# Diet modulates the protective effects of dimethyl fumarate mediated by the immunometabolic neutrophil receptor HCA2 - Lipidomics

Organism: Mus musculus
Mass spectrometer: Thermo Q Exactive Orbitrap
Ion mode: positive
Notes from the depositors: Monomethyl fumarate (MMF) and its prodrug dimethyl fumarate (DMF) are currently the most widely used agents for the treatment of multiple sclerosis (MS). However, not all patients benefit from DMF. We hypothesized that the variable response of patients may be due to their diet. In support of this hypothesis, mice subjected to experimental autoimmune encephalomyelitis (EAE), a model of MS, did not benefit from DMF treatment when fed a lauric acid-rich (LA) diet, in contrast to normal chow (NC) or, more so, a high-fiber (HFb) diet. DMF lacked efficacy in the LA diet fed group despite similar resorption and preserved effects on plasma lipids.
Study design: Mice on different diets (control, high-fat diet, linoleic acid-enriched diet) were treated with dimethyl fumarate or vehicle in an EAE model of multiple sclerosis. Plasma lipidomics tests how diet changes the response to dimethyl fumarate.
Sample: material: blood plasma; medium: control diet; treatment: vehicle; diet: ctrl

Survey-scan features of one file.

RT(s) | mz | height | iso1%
418 | 766.564 | 1.5e5 | -
420 | 870.520 | 2.4e6 | 60
420 | 608.463 | 2.2e6 | 36
420 | 1215.764 | 1.7e6 | 85
420 | 1231.738 | 1.1e6 | 71
420 | 822.561 | 7.7e5 | -
420 | 678.505 | 6.5e5 | 55
420 | 938.508 | 5.0e5 | 59
420 | 783.590 | 4.9e5 | 67
420 | 887.510 | 3.2e5 | 59
420 | 860.492 | 3.2e5 | -
420 | 839.599 | 2.9e5 | -
420 | 1252.834 | 2.9e5 | -
420 | 480.276 | 2.8e5 | -
420 | 884.534 | 2.7e5 | -
420 | 874.544 | 2.6e5 | 51
420 | 498.287 | 1.9e5 | -
420 | 743.461 | 1.5e5 | -
422 | 1372.791 | 6.7e6 | 79
422 | 1210.810 | 2.6e6 | 79
422 | 1416.753 | 8.1e5 | 83
422 | 630.445 | 6.5e5 | -
422 | 818.506 | 5.3e5 | 66
422 | 521.379 | 5.0e5 | -
422 | 719.872 | 4.4e5 | 64
422 | 1484.743 | 3.5e5 | -
422 | 762.501 | 2.8e5 | 45
422 | 1583.084 | 2.5e5 | -
422 | 903.494 | 2.1e5 | -
422 | 844.544 | 1.9e5 | -
422 | 1080.509 | 1.6e5 | -
422 | 1007.498 | 1.5e5 | -
424 | 1394.773 | 4.1e6 | 72
424 | 1389.818 | 2.5e6 | 74
424 | 944.536 | 1.6e6 | 50
424 | 599.501 | 8.9e5 | 46
424 | 727.534 | 7.6e5 | -
424 | 962.506 | 5.5e5 | 36
424 | 892.522 | 5.4e5 | 66
424 | 848.576 | 3.9e5 | -
424 | 808.512 | 3.4e5 | 53
424 | 881.513 | 2.7e5 | 71
424 | 1658.110 | 2.7e5 | -
424 | 573.486 | 2.6e5 | 38
424 | 1098.484 | 2.2e5 | -
424 | 1012.525 | 2.0e5 | 91
424 | 961.525 | 2.0e5 | -
424 | 795.531 | 1.7e5 | -
424 | 1031.499 | 1.6e5 | -
424 | 908.538 | 1.5e5 | -
427 | 705.551 | 2.7e6 | 44
427 | 894.521 | 2.7e6 | 49
427 | 798.562 | 1.7e6 | 50
427 | 766.536 | 8.3e5 | 49
427 | 842.508 | 7.8e5 | 55
427 | 664.466 | 7.4e5 | -
427 | 776.575 | 7.2e5 | 51
427 | 927.501 | 6.8e5 | 27
427 | 1527.082 | 6.6e5 | 113
427 | 1424.088 | 5.7e5 | -
427 | 494.564 | 5.6e5 | -
427 | 683.546 | 4.1e5 | 53
427 | 1606.072 | 3.4e5 | 94
427 | 820.545 | 3.2e5 | 47
427 | 748.547 | 3.0e5 | -
427 | 884.492 | 3.0e5 | 38
427 | 775.037 | 1.9e5 | -
427 | 863.600 | 1.8e5 | -
427 | 788.515 | 1.8e5 | -
427 | 783.498 | 1.8e5 | -
427 | 743.568 | 1.7e5 | -
427 | 767.461 | 1.7e5 | -
427 | 913.623 | 1.7e5 | -
427 | 782.500 | 1.7e5 | -
427 | 1068.540 | 1.5e5 | -
430 | 791.527 | 2.4e6 | 30
430 | 874.555 | 1.4e6 | 50
430 | 739.512 | 7.0e5 | 47
430 | 701.494 | 5.3e5 | -
430 | 808.564 | 4.0e5 | -
430 | 726.503 | 4.0e5 | 39
430 | 701.506 | 3.3e5 | -
430 | 995.488 | 3.2e5 | -
430 | 1090.523 | 1.7e5 | -
430 | 1630.079 | 1.6e5 | -
432 | 704.521 | 1.7e6 | -
432 | 880.583 | 1.6e6 | 62
432 | 1169.714 | 8.4e5 | 54
432 | 634.479 | 7.2e5 | 29
432 | 859.515 | 5.9e5 | 45
432 | 1191.694 | 4.2e5 | 69
432 | 366.372 | 3.8e5 | -
432 | 719.567 | 3.7e5 | 32
432 | 1453.820 | 3.7e5 | -
432 | 1474.837 | 3.2e5 | 78
432 | 1030.495 | 2.3e5 | -
432 | 388.353 | 1.8e5 | -
432 | 863.553 | 1.8e5 | -
432 | 1213.679 | 1.7e5 | -
432 | 1496.818 | 1.6e5 | 114
434 | 553.388 | 9.1e5 | -
434 | 1153.718 | 6.4e5 | 55
434 | 1430.833 | 6.4e5 | 92
434 | 531.407 | 3.8e5 | 32
434 | 1175.700 | 3.0e5 | 78
434 | 647.502 | 2.8e5 | 52
434 | 716.521 | 2.1e5 | -
434 | 1491.869 | 1.9e5 | 87
434 | 656.461 | 1.7e5 | -
434 | 760.486 | 1.7e5 | -
434 | 733.507 | 1.6e5 | 82
434 | 737.579 | 1.5e5 | -
436 | 776.519 | 3.5e6 | 52
436 | 844.506 | 6.5e5 | 55
436 | 814.573 | 3.7e5 | 44
436 | 1105.696 | 3.5e5 | 64
436 | 738.505 | 3.2e5 | -
436 | 1083.714 | 2.2e5 | 65
436 | 843.657 | 1.7e5 | 66
436 | 796.583 | 1.5e5 | -
439 | 829.678 | 9.6e5 | -
439 | 705.524 | 7.0e5 | 23
439 | 770.560 | 3.3e5 | -
439 | 858.522 | 2.1e5 | -
439 | 761.587 | 1.9e5 | -
441 | 774.563 | 4.8e6 | 47
441 | 762.505 | 1.4e6 | 65
441 | 988.524 | 1.0e6 | 53
441 | 850.592 | 1.0e6 | 54
441 | 830.676 | 8.8e5 | 35
441 | 1056.512 | 7.5e5 | 53
441 | 812.520 | 7.2e5 | 57
441 | 621.487 | 4.3e5 | -
441 | 851.659 | 3.6e5 | 63
441 | 853.050 | 3.3e5 | -
441 | 784.486 | 3.2e5 | -
441 | 1219.533 | 2.6e5 | 50
441 | 1192.485 | 2.3e5 | 62
441 | 1554.102 | 2.3e5 | -
441 | 703.822 | 2.1e5 | -
441 | 978.493 | 1.8e5 | -
441 | 838.598 | 1.7e5 | -
441 | 806.469 | 1.5e5 | -
443 | 920.537 | 5.9e6 | 54
443 | 630.445 | 2.7e6 | 34
443 | 868.522 | 1.8e6 | 48
443 | 796.545 | 1.2e6 | 36
443 | 1682.112 | 9.0e5 | 90
443 | 937.526 | 8.5e5 | -
443 | 1660.126 | 7.0e5 | 96
443 | 910.507 | 6.0e5 | 85
443 | 889.616 | 4.4e5 | 48
443 | 1074.481 | 3.7e5 | -
443 | 1124.499 | 3.5e5 | 71
443 | 934.552 | 3.5e5 | 48
443 | 590.480 | 2.7e5 | -
443 | 872.575 | 2.6e5 | 84
443 | 1197.552 | 2.2e5 | -
443 | 1114.471 | 2.1e5 | -
443 | 1267.828 | 1.9e5 | -
443 | 698.432 | 1.9e5 | -
443 | 825.644 | 1.8e5 | -
443 | 1046.482 | 1.8e5 | -
443 | 888.621 | 1.7e5 | -
443 | 571.372 | 1.6e5 | -
443 | 841.555 | 1.6e5 | -
446 | 870.521 | 4.8e6 | 49
446 | 818.507 | 1.3e6 | 55
446 | 1632.093 | 1.2e6 | 105
446 | 1611.115 | 1.0e6 | -
446 | 938.507 | 7.8e5 | 48
446 | 780.492 | 6.9e5 | -
446 | 784.564 | 5.4e5 | -
446 | 860.490 | 5.2e5 | 52
446 | 828.045 | 5.0e5 | -
446 | 780.648 | 3.6e5 | -
446 | 760.582 | 3.5e5 | -
446 | 803.659 | 3.2e5 | 49
446 | 1243.328 | 3.1e5 | -
446 | 839.599 | 2.8e5 | 63
446 | 817.548 | 2.2e5 | -
446 | 1217.312 | 2.2e5 | 163
446 | 694.527 | 2.1e5 | -
446 | 625.442 | 2.0e5 | -
446 | 1238.792 | 1.7e5 | -
448 | 742.536 | 2.1e6 | 53
448 | 820.506 | 2.0e6 | 45
448 | 429.371 | 9.3e5 | 36
448 | 780.478 | 8.9e5 | -
448 | 749.555 | 8.5e5 | 55
448 | 768.494 | 5.4e5 | -
448 | 1006.496 | 5.1e5 | 57
448 | 780.612 | 4.8e5 | -
448 | 803.035 | 4.4e5 | -
448 | 1510.076 | 4.4e5 | 87
448 | 760.199 | 3.0e5 | -
448 | 780.456 | 2.9e5 | -
448 | 761.200 | 2.4e5 | 53
448 | 708.531 | 2.0e5 | -
448 | 704.157 | 1.7e5 | 84
